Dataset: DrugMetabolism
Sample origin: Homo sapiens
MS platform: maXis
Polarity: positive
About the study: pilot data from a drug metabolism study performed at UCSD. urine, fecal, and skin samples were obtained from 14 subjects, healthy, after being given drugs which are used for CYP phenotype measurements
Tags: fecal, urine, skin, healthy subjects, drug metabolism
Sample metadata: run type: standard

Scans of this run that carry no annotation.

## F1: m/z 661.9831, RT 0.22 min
158.9636(0.22) 204.9599(0.05) 210.9223(0.05) 226.9503(0.24) 227.9591(0.06) 272.9408(0.09) 315.3366(0.06) 315.9296(0.06)
324.8936(0.05) 326.8907(0.06) 362.9285(0.08) 400.8318(0.06) 414.8595(0.09) 454.9520(0.07) 460.8636(0.08) 468.2614(0.06)
490.8628(0.09) 524.8401(0.07) 546.8406(0.05) 548.8320(0.06) 556.8665(0.05) 576.8496(0.07) 621.9123(0.09) 622.0312(0.15)
628.8293(0.05) 642.9976(0.09) 659.9824(1.00) 661.9844(0.12)

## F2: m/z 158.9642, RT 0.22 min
90.9755(1.00) 106.9963(0.11) 113.9595(0.08) 132.9413(0.05)

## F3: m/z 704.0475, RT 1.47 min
80.9456(0.02) 499.7212(0.02) 643.9041(0.03) 644.0095(1.00) 645.0099(0.12)

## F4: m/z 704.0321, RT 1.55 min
482.8035(0.02) 525.7347(0.03) 540.7717(0.03) 583.1285(0.02) 602.0263(0.02) 623.9970(0.03) 644.0113(1.00) 645.0029(0.14)
645.0240(0.16) 646.0249(0.03)

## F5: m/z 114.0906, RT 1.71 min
90.9494(0.06) 114.0914(1.00)

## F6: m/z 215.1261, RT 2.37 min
108.0792(0.07) 131.0850(0.05) 148.9377(0.06) 173.9498(0.04) 187.0952(0.03) 215.1266(1.00)

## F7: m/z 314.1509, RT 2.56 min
126.0923(0.13) 149.0635(0.13) 232.9679(0.07) 252.9310(0.10) 255.0195(0.09) 269.1134(0.13) 272.9448(0.06) 279.0894(0.06)
281.1229(0.08) 287.0540(0.05) 290.0783(0.07) 299.1239(0.06) 306.9625(0.10) 314.1530(1.00)

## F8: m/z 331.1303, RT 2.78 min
149.0694(0.01) 150.0871(0.01) 152.0878(0.04) 165.0259(0.02) 181.0428(0.01) 182.0641(0.06) 253.1174(0.01) 258.1314(0.02)
263.9216(0.01) 271.1431(0.01) 272.1536(0.04) 273.0114(0.01) 273.1564(0.02) 283.1269(0.04) 285.1463(0.02) 287.9495(0.01)
288.0802(0.01) 288.9405(0.01) 296.1327(0.01) 297.1442(0.01) 298.1498(0.04) 300.1654(0.04) 301.0847(0.03) 315.0955(0.01)
316.1029(0.02) 326.9385(0.01) 329.1180(0.02) 331.1314(1.00)

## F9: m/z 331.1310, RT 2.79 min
118.0635(0.01) 120.0796(0.01) 124.1125(0.01) 138.0515(0.01) 148.0780(0.02) 150.0918(0.03) 151.0978(0.01) 152.0496(0.01)
152.0886(0.02) 168.1051(0.01) 180.0518(0.01) 182.0649(0.05) 230.9911(0.01) 255.1271(0.01) 258.1472(0.02) 271.2819(0.01)
272.1459(0.03) 272.8052(0.01) 273.1536(0.05) 283.1223(0.04) 288.1608(0.01) 298.1440(0.02) 299.1540(0.02) 300.1703(0.02)
315.0933(0.01) 316.1101(0.03) 327.0586(0.01) 331.1308(1.00)

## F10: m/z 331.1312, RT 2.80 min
82.9426(0.01) 120.0859(0.01) 121.0888(0.01) 150.0892(0.02) 165.0231(0.02) 182.0615(0.01) 188.9913(0.01) 212.9097(0.01)
212.9820(0.01) 221.1086(0.01) 247.0632(0.01) 257.1040(0.01) 258.1292(0.03) 268.1021(0.01) 272.1480(0.04) 273.1490(0.02)
283.1326(0.03) 284.1240(0.01) 285.1383(0.01) 291.0312(0.01) 295.1313(0.02) 298.1525(0.04) 300.1537(0.01) 314.0821(0.01)
315.1037(0.01) 316.1073(0.02) 329.1140(0.01) 331.1307(1.00)

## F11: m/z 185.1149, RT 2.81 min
84.9566(0.10) 127.0929(0.08) 138.0094(0.10) 145.1041(0.12) 145.9297(0.12) 162.0106(0.10) 163.1186(0.25) 164.1193(0.10)
181.1181(0.09) 185.1151(1.00)

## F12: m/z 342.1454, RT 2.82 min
147.0523(0.06) 150.0741(0.12) 204.1087(0.18) 226.0904(0.08) 235.9758(0.13) 255.0892(0.13) 271.1213(0.15) 274.9044(0.17)
281.1111(0.12) 281.1451(0.13) 283.0901(0.15) 284.1320(0.11) 286.1550(0.14) 297.1040(0.12) 298.1153(0.20) 312.1229(0.08)
313.1406(0.22) 314.1078(0.14) 315.1183(0.13) 329.1312(0.12) 330.1422(0.15) 342.1482(1.00)

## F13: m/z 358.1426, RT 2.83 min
152.0678(0.06) 152.0887(0.10) 173.0995(0.05) 240.1243(0.06) 271.1495(0.08) 284.1411(0.11) 285.1394(0.12) 289.1891(0.05)
297.1074(0.04) 297.8556(0.07) 299.1372(0.08) 299.1602(0.15) 300.1641(0.25) 310.9482(0.06) 341.1093(0.07) 358.1452(1.00)

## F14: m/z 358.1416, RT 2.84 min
82.9431(0.06) 140.0648(0.02) 149.0813(0.04) 152.0892(0.14) 180.9930(0.03) 220.9337(0.11) 244.8955(0.03) 272.9225(0.05)
282.1611(0.03) 284.1394(0.03) 285.1372(0.03) 290.9244(0.07) 299.1522(0.09) 300.1642(0.21) 301.1623(0.08) 302.1824(0.05)
328.0539(0.05) 331.1383(0.03) 356.1604(0.02) 356.1798(0.03) 356.2870(0.04) 358.1447(1.00)

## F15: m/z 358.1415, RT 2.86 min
90.9743(0.07) 119.0758(0.06) 141.0702(0.02) 152.0890(0.09) 178.8877(0.04) 238.0188(0.04) 239.1614(0.03) 241.1104(0.03)
257.1530(0.05) 268.1696(0.04) 270.1172(0.03) 276.9633(0.03) 281.1451(0.08) 283.1646(0.03) 285.1392(0.18) 292.9450(0.04)
297.0661(0.03) 297.1450(0.04) 298.1512(0.03) 299.1628(0.03) 300.1672(0.24) 301.1730(0.06) 329.0017(0.04) 332.1454(0.02)
333.1171(0.04) 342.1725(0.05) 356.1258(0.05) 358.1444(1.00)

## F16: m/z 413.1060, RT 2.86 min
136.0762(0.10) 162.0560(0.13) 182.0612(0.15) 261.0453(0.15) 284.9217(0.10) 292.8328(0.13) 300.1772(0.12) 312.0551(0.08)
314.8369(0.14) 333.1484(1.00) 334.1556(0.14) 337.2085(0.11) 338.0481(0.08) 346.8821(0.09) 352.9289(0.05) 373.0946(0.06)
379.9634(0.12) 387.0134(0.11) 411.2154(0.09)

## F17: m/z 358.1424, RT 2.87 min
107.9043(0.03) 120.0779(0.04) 121.0899(0.04) 136.0617(0.04) 149.0861(0.05) 152.0916(0.17) 165.0949(0.04) 216.9715(0.06)
250.8496(0.05) 257.1548(0.04) 270.1638(0.05) 283.1231(0.15) 285.0729(0.03) 285.1412(0.27) 286.1497(0.06) 288.9174(0.05)
297.1522(0.04) 299.1564(0.19) 300.1662(0.19) 300.2225(0.06) 301.1469(0.03) 302.1621(0.04) 311.1429(0.02) 316.9532(0.03)
358.1442(1.00)

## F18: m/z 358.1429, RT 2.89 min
149.0916(0.04) 152.0929(0.07) 164.0910(0.03) 164.9527(0.02) 165.0089(0.03) 165.0912(0.03) 196.9338(0.03) 227.1443(0.03)
230.9688(0.03) 270.1565(0.03) 272.9180(0.02) 277.9036(0.03) 279.7642(0.03) 282.1575(0.02) 284.1289(0.08) 285.1414(0.27)
286.1453(0.05) 298.0186(0.02) 299.1576(0.06) 300.1655(0.28) 301.1729(0.07) 311.0419(0.03) 331.0733(0.02) 331.9207(0.04)
358.1415(1.00)

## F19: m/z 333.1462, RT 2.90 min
77.0364(0.02) 98.9847(0.02) 120.0804(0.03) 133.9937(0.02) 136.0768(0.03) 137.0061(0.03) 150.0901(0.07) 151.0947(0.03)
152.0902(0.07) 168.0292(0.02) 182.0636(0.41) 183.0663(0.04) 184.0498(0.02) 184.0710(0.02) 212.9795(0.02) 214.9181(0.02)
250.9126(0.02) 265.0757(0.02) 265.1933(0.03) 283.1275(0.02) 299.1622(0.03) 300.1652(0.08) 301.1695(0.05) 313.8934(0.02)
318.1210(0.02) 331.1296(0.49) 331.2118(0.02) 333.1462(1.00)

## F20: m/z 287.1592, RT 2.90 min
84.0891(0.03) 144.9901(0.03) 150.0751(0.03) 164.0795(0.02) 165.0988(0.03) 167.0363(0.04) 182.9888(0.03) 272.1347(0.11)
273.1425(0.04) 287.1582(1.00)

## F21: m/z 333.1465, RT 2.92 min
80.9449(0.03) 120.0794(0.05) 136.0691(0.02) 137.0791(0.04) 150.0902(0.16) 151.0961(0.10) 152.0905(0.19) 166.0356(0.03)
168.1012(0.04) 182.0645(0.32) 183.0665(0.03) 191.1150(0.02) 196.0019(0.02) 251.9815(0.03) 254.8665(0.03) 265.0633(0.02)
270.8465(0.02) 272.0982(0.02) 288.1319(0.02) 298.1537(0.03) 299.1589(0.02) 300.0931(0.03) 300.1675(0.09) 301.0793(0.02)
301.1656(0.04) 331.1311(0.30) 331.2117(0.03) 333.1466(1.00)

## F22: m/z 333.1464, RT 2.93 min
83.0193(0.05) 109.0717(0.04) 149.0753(0.04) 150.0924(0.28) 151.0970(0.04) 152.0950(0.11) 168.1133(0.05) 169.1066(0.06)
182.0638(0.49) 183.0719(0.04) 184.0658(0.06) 230.9017(0.04) 239.1106(0.05) 250.9422(0.05) 255.1318(0.03) 257.8775(0.04)
261.0196(0.04) 273.0169(0.04) 283.1193(0.04) 298.1457(0.04) 299.1754(0.04) 300.1653(0.12) 301.1694(0.04) 307.1004(0.04)
317.1319(0.04) 331.1307(0.69) 331.2047(0.10) 333.1487(1.00)

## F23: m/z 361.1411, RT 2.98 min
198.8741(0.07) 231.0294(0.08) 256.1036(0.05) 258.1360(0.05) 266.9670(0.06) 281.1009(0.04) 287.1612(0.05) 299.1228(0.52)
299.1604(0.10) 300.1292(0.06) 300.9970(0.06) 311.1243(0.07) 313.1383(0.15) 314.0957(0.06) 314.1465(0.06) 329.0853(0.05)
330.1295(0.07) 336.0533(0.09) 347.2708(0.04) 359.1268(0.06) 361.1387(1.00)

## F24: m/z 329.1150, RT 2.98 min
120.0793(0.25) 150.0903(0.20) 151.0917(0.28) 250.0803(0.23) 258.1371(0.17) 267.0297(0.20) 268.1028(0.18) 272.1439(0.25)
273.1551(0.45) 283.1191(0.15) 293.0173(0.21) 297.1632(0.22) 298.0877(0.14) 306.1962(0.13) 313.0768(0.21) 315.0943(0.64)
316.1163(0.32) 329.1155(1.00)

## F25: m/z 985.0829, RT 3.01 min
226.9527(0.07) 237.1334(0.09) 242.8663(0.09) 282.9042(0.09) 334.0506(0.49) 336.0535(0.23) 364.0228(0.13) 364.0695(1.00)
365.0641(0.12) 365.1142(0.08) 366.0584(0.24) 366.1373(0.08) 367.0650(0.07) 520.0000(0.07) 522.7894(0.12) 606.9631(0.09)
638.7787(0.07) 642.6228(0.09) 644.0101(0.64) 644.9924(0.11) 685.5840(0.08) 704.7716(0.09) 711.6403(0.07) 818.5844(0.08)
840.0721(0.08) 841.5682(0.08) 846.7899(0.09) 958.7596(0.07)

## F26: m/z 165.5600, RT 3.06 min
84.9617(1.00) 102.9682(0.23) 125.9722(0.31) 155.0534(0.75) 163.0070(0.21)

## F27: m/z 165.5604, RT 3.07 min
84.9581(1.00) 125.9848(0.22) 143.9974(0.46) 159.0667(0.13) 163.0274(0.19)

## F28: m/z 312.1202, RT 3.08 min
149.0596(0.07) 174.9600(0.05) 177.0344(0.07) 183.0370(0.08) 190.8446(0.07) 192.8496(0.06) 194.0846(0.07) 194.9885(0.06)
230.0663(0.08) 237.1117(0.05) 244.0869(0.07) 252.8954(0.07) 270.0829(0.04) 272.0988(0.07) 275.1434(0.06) 277.1530(0.06)
280.9504(0.07) 312.1194(1.00)

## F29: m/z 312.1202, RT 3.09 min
80.9456(0.04) 132.9915(0.04) 135.1270(0.02) 192.8460(0.06) 192.9287(0.02) 194.9228(0.03) 208.1128(0.07) 210.8869(0.04)
210.9297(0.03) 224.7941(0.03) 224.9496(0.05) 229.0585(0.07) 230.8915(0.05) 231.0694(0.03) 236.9328(0.03) 254.8778(0.03)
271.0867(0.05) 296.0872(0.05) 298.0890(0.03) 310.1031(0.06) 312.1201(1.00)

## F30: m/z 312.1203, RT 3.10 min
82.9437(0.04) 159.0063(0.06) 192.9258(0.06) 197.0984(0.05) 205.0428(0.04) 212.9942(0.03) 218.9755(0.09) 232.0659(0.05)
251.0257(0.06) 268.1413(0.03) 271.0883(0.05) 273.0872(0.06) 274.0349(0.06) 277.1508(0.10) 278.8678(0.05) 289.1513(0.05)
290.9141(0.04) 294.0747(0.04) 299.0833(0.05) 305.7934(0.06) 312.1195(1.00)
